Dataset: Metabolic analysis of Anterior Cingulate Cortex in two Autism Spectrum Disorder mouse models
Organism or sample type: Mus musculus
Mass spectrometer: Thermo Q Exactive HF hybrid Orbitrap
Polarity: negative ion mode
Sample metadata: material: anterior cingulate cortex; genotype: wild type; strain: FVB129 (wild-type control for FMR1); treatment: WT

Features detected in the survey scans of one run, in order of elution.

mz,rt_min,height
116.9322,3.90,2.0e5
121.0299,3.92,7.0e5
116.9530,3.95,1.5e5
122.0252,3.96,3.9e5
234.9119,3.96,1.6e5
116.9065,3.96,2.1e5
236.0356,3.97,1.6e5
116.9503,3.97,1.4e5
187.0980,3.99,2.6e5
121.0299,4.00,8.0e5
235.9053,4.00,1.8e5
234.9078,4.00,1.1e5
116.9345,4.01,1.0e5
116.9519,4.02,2.1e5
235.0408,4.02,1.6e5
116.9052,4.03,1.9e5
285.8885,4.03,1.7e5
121.0299,4.05,9.9e5
116.9520,4.05,2.1e5
160.8932,4.08,4.0e5
235.9121,4.08,1.7e5
234.9147,4.08,1.1e5
116.9524,4.08,2.0e5
236.0366,4.10,2.0e5
116.9068,4.11,2.0e5
235.0443,4.11,1.2e5
236.0439,4.12,1.3e5
235.9057,4.13,2.1e5
234.9082,4.13,1.2e5
236.0399,4.14,2.6e5
116.9331,4.14,1.7e5
116.9512,4.14,2.0e5
235.0411,4.14,1.5e5
235.9117,4.16,1.8e5
235.9081,4.17,2.4e5
236.0433,4.17,1.6e5
234.9142,4.18,1.2e5
116.9068,4.19,2.0e5
116.9524,4.20,1.9e5
446.9056,4.22,1.1e5
